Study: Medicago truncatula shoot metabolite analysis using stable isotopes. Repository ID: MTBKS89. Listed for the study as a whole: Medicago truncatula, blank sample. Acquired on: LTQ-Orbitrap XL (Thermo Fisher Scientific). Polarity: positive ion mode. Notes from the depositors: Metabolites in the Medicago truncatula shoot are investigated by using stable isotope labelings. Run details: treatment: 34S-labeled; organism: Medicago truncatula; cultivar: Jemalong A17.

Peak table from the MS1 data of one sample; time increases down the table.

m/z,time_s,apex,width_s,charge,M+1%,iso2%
165.076,2194,3.8e5,9,-,-,-
285.133,2194,3.2e5,9,1,16,-
425.136,2194,2.9e5,13,1,23,7
105.070,2194,2.8e5,6,1,8,-
489.228,2194,2.4e5,9,1,36,-
267.123,2194,2.1e5,13,1,15,-
369.170,2194,2.0e5,11,1,24,-
406.154,2194,2.0e5,9,2,50,-
281.102,2194,2.0e5,9,1,14,-
242.586,2194,1.8e5,9,2,23,-
474.249,2194,1.4e5,16,1,28,-
222.073,2194,1.4e5,9,2,23,-
121.065,2194,1.3e5,13,-,-,-
471.133,2194,1.2e5,11,1,32,-
487.244,2196,1.2e5,16,1,33,-
1092.318,2200,1.1e5,14,1,29,-
158.154,2200,9.6e4,15,-,-,-
1039.548,2204,3.4e5,12,1,61,18
1053.564,2204,2.3e5,12,1,64,20
551.410,2204,1.5e5,14,1,38,-
425.378,2218,1.0e5,18,1,34,-
617.770,2218,1.0e5,22,2,87,-
1177.541,2228,5.0e5,15,1,64,24
597.257,2228,4.7e5,15,2,69,-
128.396,2228,4.5e5,13,-,-,-
128.507,2228,2.8e5,13,-,-,-
1193.506,2228,1.7e5,15,1,68,20
1174.533,2228,1.1e5,13,2,119,-
549.080,2228,1.1e5,13,-,-,-
128.619,2228,1.0e5,13,-,-,-
313.071,2231,1.0e5,13,1,16,-
694.402,2233,4.4e5,11,1,33,8
677.375,2233,2.7e5,11,1,36,-
515.322,2233,2.2e5,13,1,26,-
699.357,2233,2.2e5,13,1,40,-
353.269,2233,1.9e5,13,1,24,-
358.165,2233,1.6e5,11,2,31,-
1115.564,2235,3.8e5,13,1,58,21
387.181,2241,1.9e5,13,1,24,-
304.300,2248,1.0e5,9,-,-,-
737.488,2250,3.6e5,223,-,-,-
945.483,2261,1.9e5,13,1,54,16
501.741,2261,1.1e5,13,2,65,-
102.611,2261,1.1e5,13,-,-,-
599.410,2265,4.2e5,16,1,47,8
364.321,2271,5.4e5,10,1,24,-
330.337,2275,5.4e5,8,1,20,-
615.405,2275,1.4e5,16,1,45,-
327.086,2277,4.1e5,12,1,21,-
286.311,2285,1.2e5,10,1,22,-
738.492,2287,1.7e5,233,-,-,-
736.492,2291,2.7e5,229,-,-,-
346.332,2294,1.0e5,10,-,-,-
389.157,2302,1.0e5,12,1,21,-
599.410,2331,1.5e5,26,1,43,10
1059.574,2343,2.6e5,12,1,51,20
636.424,2349,6.7e5,68,1,34,-
800.521,2349,1.2e5,288,-,-,-
409.383,2351,1.2e5,10,1,31,-
408.747,2353,2.2e5,270,-,-,-
257.190,2361,1.8e5,14,1,21,-
215.158,2363,3.6e5,12,1,10,5
199.181,2363,2.5e5,16,1,10,-
231.153,2363,1.6e5,12,1,13,-
275.201,2371,3.3e5,16,1,22,-
366.337,2371,1.4e5,10,1,24,-
520.268,2373,2.0e5,16,1,27,-
409.248,2381,1.1e5,255,-,-,-
603.390,2383,1.2e5,24,1,36,-
780.545,2395,3.2e5,304,1,16,-
372.348,2402,1.4e5,12,1,21,-
619.385,2410,1.5e5,11,1,31,-
457.332,2414,1.4e5,13,1,33,-
383.259,2414,1.1e5,28,1,22,-
343.267,2416,3.3e5,51,1,18,-
479.314,2416,1.6e5,11,1,33,-
288.254,2419,2.4e5,11,1,16,-
278.639,2419,1.5e5,14,2,32,-
540.307,2419,1.2e5,13,1,30,-
284.331,2421,1.5e5,11,1,17,-
332.331,2421,1.2e5,11,1,24,-
1102.821,2423,2.1e5,14,1,20,-
258.624,2425,1.9e5,11,2,29,-
500.275,2425,1.7e5,11,1,23,-
1102.570,2425,1.4e5,16,2,130,-
337.274,2425,1.1e5,14,1,20,-
1103.322,2427,1.4e5,14,-,-,-
524.372,2438,2.0e5,43,1,27,-
621.400,2448,1.7e5,12,1,33,-
389.230,2448,1.1e5,21,1,26,-
537.304,2452,5.7e5,11,1,26,4
353.269,2452,4.2e5,11,1,23,-
277.138,2452,2.7e5,11,2,33,-
515.322,2452,1.8e5,11,1,28,-
342.337,2453,1.3e5,9,1,20,-
314.342,2470,2.9e5,9,1,19,-
102.034,2472,2.4e5,193,-,-,-
540.307,2472,1.0e5,13,1,25,-
440.410,2477,3.2e5,9,1,26,-
278.248,2477,3.2e5,28,1,20,-
532.349,2488,5.9e5,12,1,29,-
353.269,2488,5.0e5,12,1,22,-
537.304,2488,3.7e5,12,1,28,-
515.322,2488,2.5e5,12,1,27,-
774.637,2488,2.4e5,248,-,-,-
277.138,2488,1.5e5,12,2,26,-
665.390,2488,1.5e5,23,1,39,10
705.383,2488,1.5e5,23,1,36,-
778.651,2488,1.4e5,263,-,-,-
497.311,2488,1.3e5,12,1,37,-
666.471,2488,1.3e5,62,1,38,-
326.378,2490,5.9e5,12,1,27,3
773.634,2502,1.8e5,277,-,-,-
771.627,2502,9.6e4,222,-,-,-
775.641,2504,2.5e5,279,-,-,-
517.205,2506,1.1e5,11,1,23,-
772.631,2508,1.4e5,275,-,-,-
605.405,2510,2.1e5,17,1,38,6
181.122,2511,4.5e5,13,1,11,-
176.083,2511,1.5e5,13,2,23,-
187.591,2511,1.1e5,13,2,18,-
776.644,2515,2.6e5,281,1,80,-
381.243,2523,1.7e5,309,1,20,-
341.251,2525,2.4e5,283,1,24,-
540.426,2531,2.1e5,9,1,32,-
278.248,2531,1.6e5,13,1,19,-
351.253,2532,1.1e5,11,1,28,-
391.246,2532,1.0e5,11,-,-,-
430.389,2534,1.0e5,9,1,29,-
398.762,2548,1.6e5,408,-,-,-
481.329,2558,1.5e5,12,1,27,-
459.347,2558,1.1e5,14,1,31,-
391.246,2560,2.1e5,12,1,22,-
351.253,2560,1.3e5,12,1,28,-
280.264,2568,1.1e5,10,1,15,-
281.157,2572,1.6e5,12,1,22,-
301.216,2579,1.1e5,12,1,19,-
400.379,2581,1.6e5,12,1,25,-
343.227,2583,1.1e5,23,1,21,-
522.283,2587,2.1e5,23,1,26,-
294.243,2597,1.0e5,10,-,-,-
499.327,2603,1.1e5,10,1,26,-
293.211,2608,2.9e5,21,1,22,-
280.264,2608,1.0e5,13,1,24,-
836.537,2614,1.6e5,434,-,-,-
476.275,2626,1.4e5,16,1,25,-
294.243,2628,1.3e5,12,1,19,-
280.264,2634,1.6e5,20,1,19,-
200.201,2640,3.1e5,12,1,12,-
480.309,2642,1.8e5,13,1,23,-
835.534,2649,3.1e5,510,-,-,-
576.507,2649,1.2e5,471,-,-,-
468.442,2651,5.8e5,11,1,28,4
542.322,2651,1.2e5,18,1,28,-
577.519,2663,1.5e5,431,-,-,-
852.560,2663,1.3e5,495,-,-,-
575.504,2665,2.9e5,489,-,-,-
711.497,2665,2.1e5,609,-,-,-
780.553,2665,1.1e5,262,-,-,-
603.390,2665,1.0e5,13,1,32,-
791.520,2665,1.0e5,75,-,-,-
785.589,2674,3.3e5,512,-,-,-
697.481,2678,1.3e5,433,-,-,-
738.588,2680,1.1e5,211,-,-,-
391.264,2680,1.1e5,13,1,33,-
969.543,2690,3.0e5,14,1,62,18
736.583,2690,1.3e5,68,-,-,-
572.437,2692,1.3e5,14,1,25,-
365.269,2698,1.9e5,14,1,30,-
840.548,2698,1.0e5,21,1,50,-
845.503,2701,1.7e5,20,1,53,15
528.411,2701,1.5e5,13,1,33,-
625.432,2705,1.1e5,11,1,46,-
568.458,2706,3.6e5,11,1,33,-
480.309,2706,1.5e5,18,1,25,-
605.405,2708,1.0e5,13,1,43,-
761.590,2712,1.9e5,479,-,-,-
484.385,2712,1.7e5,13,1,24,-
340.349,2715,1.6e5,70,-,-,-
784.586,2717,6.9e5,533,-,-,-
786.492,2717,6.0e5,34,1,43,99
295.227,2717,3.5e5,11,1,21,-
235.169,2717,1.5e5,13,1,16,-
714.552,2719,2.6e5,64,1,49,-
738.538,2719,1.1e5,66,1,44,-
440.359,2721,1.7e5,13,1,22,-
365.269,2721,1.6e5,13,1,26,-
318.241,2721,9.6e4,14,1,18,-
296.259,2723,1.5e5,25,1,17,-
712.500,2726,1.0e5,505,-,-,-
674.484,2728,2.2e5,384,-,-,-
396.332,2728,1.5e5,13,1,26,-
678.471,2728,1.2e5,76,1,37,-
401.288,2728,1.1e5,13,-,-,-
352.306,2737,1.0e5,14,1,19,-
295.227,2741,2.4e5,12,1,18,-
316.285,2742,1.0e5,12,1,22,-
309.222,2746,1.1e5,14,1,24,-
673.481,2753,5.3e5,410,-,-,-
327.232,2758,2.2e5,14,1,26,-
